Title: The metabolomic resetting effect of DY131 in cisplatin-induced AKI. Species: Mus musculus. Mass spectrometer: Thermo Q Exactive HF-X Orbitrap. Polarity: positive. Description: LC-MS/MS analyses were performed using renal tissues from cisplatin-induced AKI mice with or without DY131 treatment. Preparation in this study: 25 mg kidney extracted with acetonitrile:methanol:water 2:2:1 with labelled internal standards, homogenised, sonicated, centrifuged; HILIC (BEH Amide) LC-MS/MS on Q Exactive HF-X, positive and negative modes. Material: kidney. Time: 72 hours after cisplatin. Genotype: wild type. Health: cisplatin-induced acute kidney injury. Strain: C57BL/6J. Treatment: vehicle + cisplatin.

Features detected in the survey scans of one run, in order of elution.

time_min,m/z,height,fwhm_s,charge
8.56,464.1,1.8e5,5,1
8.56,556.1,3.7e4,5,-
8.56,260.0,2.7e4,30,-
8.57,225.2,8.3e4,11,-
8.57,139.1,4.7e4,6,-
8.57,259.1,2.6e4,7,-
8.57,134.1,1.2e4,10,-
8.59,458.0,5.0e4,5,-
8.59,391.1,3.8e4,6,-
8.59,412.1,1.8e4,6,-
8.59,279.1,1.5e4,10,-
8.61,394.1,1.4e5,5,-
8.61,566.0,1.1e5,4,-
8.61,244.2,1.5e4,9,-
8.61,161.1,1.2e4,18,-
8.61,82.1,9.9e3,13,-
8.62,361.1,2.0e4,8,-
8.62,246.1,1.2e4,8,-
8.64,363.1,2.9e5,4,-
8.64,461.1,5.6e4,4,-
8.64,263.0,2.4e4,5,-
8.64,479.1,2.3e4,6,-
8.64,302.2,1.3e4,26,-
8.64,81.0,1.1e4,11,-
8.64,315.1,7.9e3,10,-
8.67,153.1,9.9e4,80,-
8.67,325.1,1.8e4,20,-
8.67,282.2,8.7e3,7,-
8.69,288.3,1.8e5,26,-
8.69,133.1,1.7e5,13,-
8.69,115.1,4.1e4,20,-
8.69,189.1,3.2e4,7,-
8.69,259.1,2.9e4,18,-
8.70,375.2,2.1e5,4,-
8.70,285.1,1.1e5,12,-
8.70,322.2,2.4e4,7,-
8.70,183.1,1.8e4,91,-
8.70,76.1,9.5e3,9,-
8.70,307.1,9.2e3,9,-
8.72,948.5,1.4e5,5,-
8.72,948.2,1.4e5,4,1
8.72,195.1,2.6e4,9,-
8.72,201.0,1.7e4,39,-
8.72,373.9,1.5e4,26,-
8.72,189.0,1.4e4,12,-
8.72,317.2,1.3e4,9,-
8.73,205.2,1.9e5,21,-
8.73,948.7,1.5e5,4,-
8.73,948.0,6.7e4,3,-
8.73,991.2,4.1e4,3,-
8.73,991.5,2.9e4,4,-
8.73,196.0,1.8e4,35,-
8.75,300.9,1.7e4,9,-
8.77,484.3,2.5e5,5,1
8.77,673.3,4.3e4,7,-
8.77,221.1,1.8e4,12,-
8.78,664.8,2.8e5,5,1
8.78,665.3,2.0e5,5,-
8.78,673.8,3.5e4,7,-
8.78,408.2,2.3e4,30,-
8.81,116.1,2.9e5,26,-
8.81,225.2,8.2e4,6,-
8.81,297.9,1.6e4,10,-
8.81,295.1,1.2e4,8,-
8.83,158.1,1.0e5,11,-
8.83,279.7,6.2e4,7,-
8.83,289.3,3.8e4,36,-
8.83,280.2,2.6e4,53,-
8.84,236.1,6.8e4,38,-
8.84,197.1,4.8e4,9,-
8.84,80.0,4.1e4,13,-
8.84,202.1,2.7e4,29,-
8.84,266.1,2.0e4,19,-
8.84,254.1,1.9e4,16,-
8.84,150.1,1.7e4,92,-
8.84,329.2,1.4e4,6,-
8.84,196.2,9.2e3,8,-
8.86,209.2,6.1e4,10,-
8.86,284.2,2.4e4,20,-
8.86,276.0,1.5e4,25,-
8.86,270.1,1.5e4,25,-
8.88,191.1,2.0e5,9,1
8.88,212.2,4.8e4,16,-
8.88,322.2,2.1e4,77,-
8.89,161.1,5.6e4,6,-
8.91,301.2,7.2e4,4,-
8.91,255.1,2.1e4,5,-
8.91,135.1,1.7e4,13,-
8.92,106.1,7.7e4,58,-
8.92,80.0,3.5e4,11,-
8.92,254.1,2.1e4,6,-
8.92,312.2,2.0e4,26,-
8.92,303.0,1.4e4,18,-
8.94,200.1,4.3e4,27,-
8.94,320.2,3.1e4,20,-
8.94,284.2,2.7e4,46,-
8.96,209.2,6.7e4,15,-
8.96,268.1,3.8e4,7,-
8.96,299.2,2.4e4,32,-
8.96,536.2,1.7e4,46,-
8.97,129.1,9.8e4,12,-
8.97,976.0,6.0e4,5,-
8.97,799.0,5.0e4,6,-
8.97,878.5,4.0e4,5,-
8.97,798.9,3.9e4,5,-
8.97,990.4,3.5e4,4,-
8.97,324.1,1.3e4,6,-
8.99,240.1,7.5e4,5,-
8.99,810.8,3.5e4,5,-
8.99,891.6,3.1e4,4,-
8.99,291.1,2.1e4,28,-
8.99,290.2,1.4e4,10,-
8.99,282.2,1.0e4,16,-
9.00,169.1,4.2e5,143,-
9.00,165.0,2.3e5,8,-
9.00,288.2,1.9e5,4,-
9.00,118.1,1.8e5,120,-
9.00,159.1,4.1e4,29,-
9.00,177.1,2.6e4,9,-
9.00,810.4,2.4e4,6,-
9.00,278.9,1.8e4,21,-
9.02,225.2,1.0e5,18,-
9.02,152.1,9.2e4,191,-
9.02,218.1,8.4e4,4,-
9.02,236.1,8.2e4,11,-
9.02,364.2,6.8e4,4,-
9.02,180.1,4.0e4,72,-
9.02,195.1,2.7e4,15,-
9.02,254.1,2.0e4,63,-
9.02,145.1,1.9e4,30,-
9.03,74.1,5.0e4,52,-
9.03,163.1,3.5e4,75,-
9.03,210.2,2.2e4,33,-
9.03,309.2,1.9e4,97,-
9.03,297.9,1.2e4,30,-
9.05,224.1,5.0e4,90,-
9.05,199.0,3.5e4,43,-
9.05,434.7,2.6e4,6,-
9.05,173.1,1.8e4,8,-
9.07,325.2,2.5e4,24,-
9.07,179.1,2.4e4,23,-
9.07,213.1,2.2e4,51,-
9.07,244.2,1.9e4,5,-
9.08,237.2,7.5e4,27,-
9.08,195.1,2.3e4,6,-
9.08,177.1,2.2e4,6,-
9.08,259.1,1.8e4,34,-
9.08,279.2,1.6e4,32,-
9.08,264.1,1.1e4,13,-
9.10,165.0,2.4e5,6,-
9.10,144.1,1.2e5,6,-
9.10,172.1,4.2e4,134,-
9.10,256.3,3.0e4,11,-
9.10,253.1,1.4e4,46,-
9.10,380.9,1.3e4,7,-
9.10,433.3,1.1e4,12,-
9.11,289.2,3.6e4,7,-
9.13,236.1,8.5e4,10,-
9.13,200.1,5.1e4,62,-
9.14,193.1,9.0e4,6,-
9.14,178.1,1.5e4,13,-
9.16,188.2,2.4e5,42,-
9.16,214.6,6.8e4,6,-
9.16,187.1,4.1e4,74,-
9.16,117.1,3.4e4,9,-
9.16,177.1,2.8e4,8,-
9.16,336.1,1.0e4,10,-
9.19,165.1,2.1e5,48,-
9.19,225.2,8.5e4,8,-
9.19,186.1,7.2e4,8,-
9.19,244.2,1.9e4,42,-
9.21,179.1,1.3e5,6,-
9.21,209.1,7.2e4,5,-
9.21,179.6,2.4e4,9,-
9.21,196.0,1.3e4,37,-
9.21,215.1,1.1e4,8,-
9.22,199.1,1.2e5,7,-
9.24,158.6,2.3e4,4,-
9.24,199.6,2.2e4,9,-
9.24,262.9,1.5e4,44,-
9.25,173.1,1.7e4,31,-
9.27,243.2,6.8e4,5,-
9.27,297.1,6.3e3,7,-
9.29,225.2,9.8e4,11,-
9.29,289.3,4.3e4,21,-
9.29,298.2,3.7e4,10,-
9.29,251.1,9.3e3,13,-
9.30,369.2,4.2e5,6,1
9.30,212.2,6.3e4,32,-
9.30,159.1,5.1e4,25,-
9.30,408.2,2.5e4,55,-
9.30,177.1,2.4e4,8,-
9.30,195.1,2.1e4,10,-
9.30,185.6,2.1e4,5,-
9.30,269.1,2.0e4,41,-
9.30,294.2,1.7e4,49,-
9.30,329.2,1.4e4,26,-
9.30,234.1,6.5e3,7,-
9.32,151.6,2.4e5,7,-
9.32,236.1,8.0e4,7,-
